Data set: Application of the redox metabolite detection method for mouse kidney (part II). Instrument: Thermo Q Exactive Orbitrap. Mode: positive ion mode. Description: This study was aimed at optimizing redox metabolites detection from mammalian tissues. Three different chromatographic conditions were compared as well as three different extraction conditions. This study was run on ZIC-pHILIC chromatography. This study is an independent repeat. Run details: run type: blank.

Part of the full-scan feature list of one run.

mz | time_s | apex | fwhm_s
286.212 | 1135 | 2.0e4 | 14
229.199 | 1136 | 2.8e4 | 12
260.149 | 1136 | 2.5e4 | 12
140.997 | 1136 | 2.2e4 | 16
235.205 | 1136 | 1.8e4 | 6
494.799 | 1138 | 2.2e4 | 12
225.148 | 1138 | 2.1e4 | 15
184.133 | 1141 | 2.6e4 | 49
439.220 | 1141 | 2.4e4 | 30
155.070 | 1141 | 2.1e4 | 48
536.862 | 1142 | 2.3e4 | 93
213.185 | 1142 | 2.3e4 | 30
237.169 | 1142 | 1.9e4 | 6
198.962 | 1144 | 2.4e4 | 37
352.909 | 1144 | 1.9e4 | 18
144.043 | 1144 | 1.8e4 | 19
332.005 | 1145 | 2.9e4 | 102
154.122 | 1145 | 2.5e4 | 24
390.877 | 1145 | 2.4e4 | 13
184.144 | 1145 | 2.4e4 | 25
122.060 | 1147 | 2.5e4 | 18
173.153 | 1147 | 2.2e4 | 12
210.170 | 1147 | 1.8e4 | 15
268.104 | 1148 | 2.2e4 | 21
241.190 | 1148 | 1.9e4 | 10
142.142 | 1148 | 1.9e4 | 7
306.902 | 1150 | 2.8e4 | 21
116.002 | 1150 | 2.7e4 | 23
129.127 | 1150 | 1.9e4 | 9
242.175 | 1150 | 1.9e4 | 27
191.127 | 1150 | 1.8e4 | 10
494.849 | 1151 | 3.0e4 | 12
434.832 | 1151 | 2.9e4 | 130
539.163 | 1151 | 2.5e4 | 12
70.065 | 1153 | 2.4e4 | 12
234.149 | 1153 | 2.1e4 | 15
123.080 | 1154 | 3.1e4 | 64
173.017 | 1154 | 2.8e4 | 28
606.768 | 1154 | 2.2e4 | 18
202.144 | 1156 | 3.2e4 | 63
544.805 | 1156 | 2.9e4 | 103
204.123 | 1156 | 2.1e4 | 27
229.199 | 1156 | 1.9e4 | 15
149.096 | 1156 | 1.9e4 | 12
187.133 | 1157 | 2.6e4 | 55
237.169 | 1157 | 2.0e4 | 13
317.191 | 1157 | 1.8e4 | 10
123.044 | 1157 | 1.8e4 | 19
173.117 | 1159 | 2.5e4 | 30
224.185 | 1159 | 2.3e4 | 25
275.943 | 1160 | 2.6e4 | 36
257.247 | 1160 | 2.5e4 | 34
384.905 | 1160 | 2.0e4 | 15
195.138 | 1160 | 1.9e4 | 10
217.107 | 1163 | 2.2e4 | 16
122.096 | 1163 | 1.8e4 | 13
107.070 | 1165 | 2.8e4 | 31
124.097 | 1165 | 2.2e4 | 33
344.034 | 1165 | 1.9e4 | 13
208.133 | 1165 | 1.7e4 | 10
188.941 | 1166 | 3.3e4 | 108
524.857 | 1166 | 2.9e4 | 108
228.934 | 1166 | 2.7e4 | 12
124.112 | 1166 | 2.5e4 | 60
290.268 | 1166 | 2.5e4 | 25
198.149 | 1166 | 2.3e4 | 22
174.112 | 1166 | 2.3e4 | 19
260.149 | 1166 | 1.9e4 | 9
160.133 | 1169 | 2.2e4 | 18
157.097 | 1169 | 2.0e4 | 16
189.148 | 1171 | 3.0e4 | 108
268.103 | 1171 | 2.6e4 | 27
111.117 | 1171 | 2.4e4 | 18
342.873 | 1171 | 2.1e4 | 16
130.958 | 1172 | 2.9e4 | 43
439.220 | 1172 | 2.2e4 | 19
131.118 | 1172 | 1.9e4 | 12
130.050 | 1174 | 3.3e4 | 238
173.153 | 1174 | 3.1e4 | 16
195.088 | 1174 | 2.5e4 | 58
346.882 | 1174 | 2.4e4 | 10
256.175 | 1174 | 2.3e4 | 16
226.904 | 1174 | 2.2e4 | 9
200.172 | 1174 | 2.0e4 | 16
363.897 | 1175 | 2.4e4 | 24
204.159 | 1175 | 2.2e4 | 7
166.975 | 1175 | 2.0e4 | 31
612.181 | 1177 | 2.8e4 | 69
499.205 | 1177 | 2.6e4 | 25
198.962 | 1177 | 2.4e4 | 15
283.165 | 1177 | 2.1e4 | 10
656.774 | 1177 | 2.1e4 | 7
274.959 | 1178 | 2.2e4 | 12
236.922 | 1178 | 1.9e4 | 13
410.859 | 1180 | 2.9e4 | 27
317.191 | 1180 | 2.3e4 | 21
227.200 | 1180 | 2.3e4 | 6
539.164 | 1180 | 2.1e4 | 10
516.823 | 1181 | 3.1e4 | 37
175.112 | 1181 | 2.3e4 | 31
